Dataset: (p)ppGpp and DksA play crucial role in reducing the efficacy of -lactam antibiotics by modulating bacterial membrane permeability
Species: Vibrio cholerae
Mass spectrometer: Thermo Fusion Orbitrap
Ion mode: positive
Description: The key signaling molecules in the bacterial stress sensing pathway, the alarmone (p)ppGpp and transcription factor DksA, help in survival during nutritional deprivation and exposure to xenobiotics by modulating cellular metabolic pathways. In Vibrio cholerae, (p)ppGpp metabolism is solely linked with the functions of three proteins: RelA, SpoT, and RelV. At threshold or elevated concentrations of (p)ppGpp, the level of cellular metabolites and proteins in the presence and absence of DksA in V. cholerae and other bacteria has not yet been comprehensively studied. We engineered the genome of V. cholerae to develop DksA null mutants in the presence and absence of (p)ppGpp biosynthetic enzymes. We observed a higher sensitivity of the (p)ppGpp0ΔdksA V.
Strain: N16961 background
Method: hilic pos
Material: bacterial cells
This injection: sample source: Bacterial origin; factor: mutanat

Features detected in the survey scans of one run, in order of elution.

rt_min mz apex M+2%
2.87 764.349 5.5e3 -
2.87 81.045 5.5e3 -
2.87 530.535 5.3e3 -
2.87 925.319 5.2e3 -
2.87 871.481 5.1e3 -
2.87 943.291 5.0e3 -
2.87 540.517 5.0e3 -
2.87 701.410 4.8e3 -
2.90 338.688 3.8e4 -
2.90 384.772 2.0e4 -
2.90 189.073 1.8e4 -
2.90 385.274 1.6e4 -
2.90 864.528 1.1e4 -
2.90 304.743 9.7e3 -
2.90 901.431 9.5e3 -
2.90 564.338 9.3e3 -
2.90 318.202 9.0e3 -
2.90 380.673 8.4e3 -
2.90 480.281 7.6e3 -
2.90 834.649 7.2e3 -
2.90 291.775 5.8e3 -
2.90 870.520 5.4e3 -
2.90 456.603 5.2e3 -
2.90 694.374 5.0e3 -
2.90 199.206 4.4e3 -
2.93 186.076 3.0e4 -
2.93 336.046 2.8e4 -
2.93 322.295 2.7e4 -
2.93 425.952 2.4e4 -
2.93 138.055 1.8e4 -
2.93 427.950 1.3e4 -
2.93 318.191 1.1e4 -
2.93 528.538 6.5e3 -
2.93 905.426 6.5e3 -
2.93 634.418 6.4e3 -
2.93 173.092 5.7e3 -
2.93 98.060 5.2e3 -
2.93 72.081 4.9e3 -
2.93 474.574 4.8e3 -
2.96 171.028 5.4e4 -
2.96 155.054 3.2e4 -
2.96 126.066 3.0e4 -
2.96 162.058 2.9e4 -
2.96 221.671 1.7e4 -
2.96 472.576 1.5e4 -
2.96 415.101 1.3e4 -
2.96 357.326 1.1e4 -
2.96 485.358 9.3e3 -
2.96 81.053 8.6e3 -
2.96 328.223 8.6e3 -
2.96 511.575 8.2e3 -
2.96 172.851 6.5e3 -
2.96 636.416 6.4e3 -
2.96 497.598 6.1e3 -
2.96 392.218 6.0e3 -
2.96 526.541 5.3e3 -
2.96 273.167 5.1e3 -
2.96 416.215 4.8e3 -
2.99 359.229 5.5e4 -
2.99 127.073 3.8e4 -
2.99 342.264 1.9e4 -
2.99 237.109 1.6e4 -
2.99 133.072 1.2e4 -
2.99 228.269 1.2e4 -
2.99 495.601 7.5e3 -
2.99 187.126 6.8e3 -
2.99 264.253 4.9e3 -
2.99 945.287 4.8e3 -
2.99 226.159 4.7e3 -
3.02 385.342 3.4e4 -
3.02 386.265 9.7e3 -
3.02 112.064 8.0e3 -
3.02 220.902 5.9e3 -
3.02 385.245 4.6e3 -
3.05 231.170 4.8e4 -
3.05 304.187 1.1e4 -
3.05 238.116 8.0e3 -
3.05 368.242 7.9e3 -
3.05 447.242 5.7e3 -
3.05 124.087 4.7e3 -
3.07 358.207 2.4e4 -
3.07 402.234 1.3e4 -
3.07 423.163 7.9e3 -
3.07 215.223 6.8e3 -
3.07 299.869 6.3e3 -
3.07 223.134 5.3e3 -
3.07 134.063 5.0e3 -
3.07 207.159 4.6e3 -
3.07 111.981 4.5e3 -
3.10 446.261 6.4e4 -
3.10 150.113 3.8e4 -
3.10 152.005 3.2e4 -
3.10 244.264 2.9e4 -
3.10 263.139 2.1e4 -
3.10 274.176 1.1e4 -
3.10 112.065 1.0e4 -
3.13 113.048 4.7e4 -
3.13 219.134 4.2e4 -
3.13 233.150 3.9e4 -
3.13 203.139 3.6e4 -
3.13 291.228 2.9e4 -
3.13 170.104 2.6e4 -
3.13 320.295 1.9e4 -
3.13 316.176 1.7e4 -
3.13 345.214 1.4e4 -
3.13 254.967 1.4e4 -
3.13 229.155 1.1e4 -
3.13 112.036 1.0e4 -
3.13 387.322 6.4e3 -
3.13 151.003 5.8e3 -
3.13 223.052 5.6e3 -
3.13 511.194 5.5e3 -
3.16 377.146 5.0e4 -
3.16 484.254 4.8e4 -
3.16 289.187 4.4e4 -
3.16 317.218 3.4e4 -
3.16 297.121 3.4e4 -
3.16 95.024 2.3e4 -
3.16 214.253 1.5e4 -
3.16 228.232 1.4e4 -
3.16 260.186 1.1e4 -
3.16 284.295 6.6e3 -
3.19 187.962 2.7e4 -
3.19 293.244 1.6e4 -
3.19 171.988 1.4e4 -
3.19 112.039 9.7e3 -
3.19 297.872 8.9e3 -
3.19 112.367 8.5e3 -
3.19 111.736 7.9e3 -
3.19 371.804 7.3e3 -
3.19 223.939 6.5e3 -
3.19 262.180 5.2e3 -
3.22 245.076 2.8e4 -
3.22 196.170 1.2e4 -
3.22 485.359 1.2e4 -
3.22 243.183 1.2e4 -
3.22 355.830 8.6e3 -
3.22 112.065 7.9e3 -
3.22 357.827 7.4e3 -
3.22 218.154 6.9e3 -
3.22 207.965 5.9e3 -
3.22 75.100 5.0e3 -
3.22 226.180 4.8e3 -
3.25 139.915 2.7e4 -
3.25 155.154 2.5e4 -
3.25 287.780 2.0e4 -
3.25 289.777 1.7e4 -
3.25 302.233 1.0e4 -
3.25 507.690 7.8e3 -
3.25 505.692 7.7e3 -
3.25 373.801 6.3e3 -
3.25 112.037 6.2e3 -
3.28 477.309 3.6e4 39
3.28 246.243 2.8e4 -
3.28 213.847 1.8e4 -
3.28 259.104 1.4e4 -
3.28 361.712 1.4e4 -
3.28 360.995 1.2e4 -
3.28 361.139 1.2e4 -
3.28 495.601 1.1e4 -
3.28 685.204 7.2e3 -
3.28 602.470 6.3e3 -
3.28 550.629 4.9e3 -
3.28 481.624 4.6e3 -
3.31 285.083 2.9e4 -
3.31 323.039 2.4e4 -
3.31 153.041 1.4e4 -
3.31 172.153 8.0e3 -
3.31 304.743 7.8e3 -
3.31 115.075 6.4e3 -
3.31 799.742 6.4e3 -
3.31 430.302 5.9e3 -
3.31 865.564 5.9e3 -
3.31 692.377 5.5e3 -
3.34 372.249 3.5e4 -
3.34 380.131 3.4e4 -
3.34 200.165 1.8e4 -
3.34 410.205 1.6e4 -
3.34 74.060 1.5e4 -
3.34 394.231 8.6e3 -
3.34 215.845 7.3e3 -
3.34 273.803 7.3e3 -
3.34 376.678 6.4e3 -
3.34 910.381 5.9e3 -
3.34 925.319 5.7e3 -
3.34 850.551 5.4e3 -
3.34 169.037 4.8e3 -
3.37 220.118 3.8e4 -
3.37 242.139 1.2e4 -
3.37 883.460 7.5e3 -
3.37 899.434 7.3e3 -
3.37 927.316 6.9e3 -
3.37 359.984 6.9e3 -
3.37 792.790 6.8e3 -
3.37 904.390 6.4e3 -
3.37 834.649 6.3e3 -
3.37 357.240 5.7e3 -
3.37 771.861 5.0e3 -
3.40 859.572 1.6e4 -
3.40 903.429 8.5e3 -
3.40 756.923 7.1e3 -
3.40 248.097 5.3e3 -
3.40 870.519 5.0e3 -
3.40 829.622 4.7e3 -
3.43 882.499 1.2e4 -
3.43 862.530 9.6e3 -
3.43 420.930 8.8e3 -
3.43 782.808 6.6e3 -
3.43 419.671 6.4e3 -
3.43 490.548 6.4e3 -
3.43 876.507 5.9e3 -
3.43 292.073 5.9e3 -
3.43 116.071 4.8e3 -
3.46 202.216 3.0e4 -
3.46 346.222 1.3e4 -
3.46 514.865 7.4e3 -
3.46 266.753 6.6e3 -
3.46 844.635 6.1e3 -
3.46 932.272 6.0e3 -
3.46 871.480 5.9e3 -
3.46 855.579 5.8e3 -
3.46 445.951 5.4e3 -
3.46 848.554 5.0e3 -
3.46 571.531 4.9e3 -
3.46 802.776 4.7e3 -
3.49 202.146 2.3e4 -
3.49 380.976 2.0e4 -
3.49 170.854 1.1e4 -
3.49 885.457 1.1e4 -
3.49 262.034 1.1e4 -
3.49 313.127 1.0e4 -
3.49 575.125 8.9e3 -
3.49 929.313 7.0e3 -
3.49 530.535 6.5e3 -
3.49 779.849 6.0e3 -
3.49 616.447 5.9e3 -
3.49 890.413 5.8e3 -
3.49 894.407 4.9e3 -
3.49 123.092 4.7e3 -
3.52 158.154 4.3e4 -
3.52 296.210 1.4e4 -
3.52 901.431 1.2e4 -
3.52 528.842 1.2e4 -
3.52 530.839 1.1e4 -
3.52 906.386 1.1e4 -
3.52 382.974 1.0e4 -
3.52 634.418 8.0e3 -
3.52 892.410 8.0e3 -
3.52 924.358 7.7e3 -
3.52 950.243 6.5e3 -
3.52 569.533 5.9e3 -
3.52 678.704 5.8e3 -
3.52 134.063 5.5e3 -
3.52 913.339 5.1e3 -
3.52 196.952 5.1e3 -
3.52 926.355 5.0e3 -
3.52 510.327 5.0e3 -
3.52 586.800 5.0e3 -
3.52 934.269 4.9e3 -
3.52 818.675 4.6e3 -
3.52 931.311 4.6e3 -
3.52 622.439 4.6e3 -
3.52 131.082 4.6e3 -
3.52 367.000 4.5e3 -
3.52 738.528 4.5e3 -
3.55 203.177 6.1e4 -
3.55 201.418 2.2e4 -
3.55 202.946 2.1e4 -
3.55 202.011 1.5e4 -
3.55 267.072 1.4e4 -
3.55 224.078 1.4e4 -
3.55 532.836 6.7e3 -
3.55 512.868 6.7e3 -
3.55 911.342 5.9e3 -
3.55 606.769 5.8e3 -
3.55 886.493 5.7e3 -
3.55 823.705 4.6e3 -
3.58 162.076 2.0e4 -
3.58 305.028 9.3e3 -
3.58 211.069 8.4e3 -
3.58 752.928 8.0e3 -
3.58 869.483 5.8e3 -
3.58 662.730 5.6e3 -
3.58 189.890 5.3e3 -
3.58 217.118 5.2e3 -
3.58 302.746 5.1e3 -
3.58 298.726 4.8e3 -
3.61 291.070 4.8e4 -
3.61 227.043 2.5e4 -
3.61 418.932 1.4e4 -
3.61 327.141 1.0e4 -
3.61 189.087 9.6e3 -
3.61 365.003 8.9e3 -
3.61 308.041 8.5e3 -
3.61 138.043 6.6e3 -
3.61 306.243 6.3e3 -
3.61 805.734 5.9e3 -
3.61 540.517 5.8e3 -
3.61 75.100 5.2e3 -
3.61 602.774 4.7e3 -
3.61 493.604 4.7e3 -
3.64 385.343 4.2e4 -
3.64 485.258 1.5e4 -
3.64 681.484 1.5e4 -
3.64 345.000 1.1e4 -
3.64 261.196 9.3e3 -
3.64 187.144 8.4e3 -
3.64 94.930 6.0e3 -
3.64 526.431 6.0e3 -
3.64 491.268 5.1e3 -
3.64 390.239 5.0e3 -
3.66 458.093 2.6e4 -
3.66 420.138 1.5e4 -
3.66 430.244 9.4e3 -
3.66 231.170 8.1e3 -
3.66 358.234 7.4e3 -
3.69 293.175 6.6e3 -
3.69 260.161 6.5e3 -
3.69 264.253 4.8e3 -
3.72 415.805 1.8e4 -
3.72 469.769 6.0e3 -
3.72 151.096 5.6e3 -
3.72 392.228 4.8e3 -
3.72 709.538 4.4e3 -
3.75 395.836 2.1e4 -
3.75 561.673 1.7e4 -
3.75 485.333 1.7e4 -
3.75 545.699 1.5e4 -
3.75 181.047 9.9e3 -
3.75 523.289 8.4e3 -
3.75 354.226 8.3e3 -
3.75 414.995 7.7e3 -
3.75 564.857 7.1e3 -
3.75 713.533 5.2e3 -
3.78 258.170 5.6e4 -
3.78 211.995 2.4e4 -
3.78 490.925 1.5e4 -
3.78 210.062 1.4e4 -
3.78 287.111 1.1e4 -
3.78 399.831 1.0e4 -
3.78 257.943 1.0e4 -
3.78 306.060 8.9e3 -
3.78 263.945 8.0e3 -
3.78 252.181 7.2e3 -
3.78 566.044 6.7e3 -
3.78 140.057 5.8e3 -
3.78 639.600 5.6e3 -
3.78 381.860 5.2e3 -
3.78 619.632 5.2e3 -
3.78 216.159 5.1e3 -
3.78 349.733 5.1e3 -
3.78 417.803 4.9e3 -
3.78 241.948 4.5e3 -
3.81 183.063 4.5e4 -
3.81 411.810 3.0e4 -
3.81 191.010 2.9e4 -
3.81 210.110 2.9e4 -
3.81 325.088 2.7e4 -
3.81 547.696 1.3e4 -
3.81 487.740 1.1e4 -
3.81 472.953 1.0e4 -
3.81 635.606 9.0e3 -
3.81 559.676 8.2e3 -
3.81 627.187 7.4e3 -
3.81 543.702 6.9e3 -
3.81 440.827 6.5e3 -
3.81 473.764 6.2e3 -
3.81 622.816 5.8e3 -
3.81 135.030 4.9e3 -
3.84 153.054 4.1e4 -
3.84 168.052 3.5e4 -
3.84 184.047 1.8e4 -
3.84 154.084 1.6e4 -
3.84 563.670 1.3e4 -
3.84 153.041 1.2e4 -
3.84 621.629 8.2e3 -
3.84 197.115 7.2e3 -
3.84 236.157 6.4e3 -
3.84 693.564 6.4e3 -
3.84 438.830 6.2e3 -
3.84 379.862 5.6e3 -
3.84 139.148 5.5e3 -
3.84 640.787 5.2e3 -
3.84 221.138 5.1e3 -
3.84 769.494 4.4e3 -
3.87 413.808 3.2e4 -
3.87 397.834 2.2e4 -
3.87 488.927 1.6e4 -
3.87 182.079 1.6e4 -
3.87 167.068 1.1e4 -
3.87 550.070 1.0e4 -
3.87 178.036 8.1e3 -
3.87 375.834 7.1e3 -
3.87 221.018 7.0e3 -
3.87 377.831 7.0e3 -
3.87 565.668 6.6e3 -
3.87 489.738 6.6e3 -
3.87 638.790 5.9e3 -
3.87 588.692 5.8e3 -
3.87 299.054 4.4e3 -
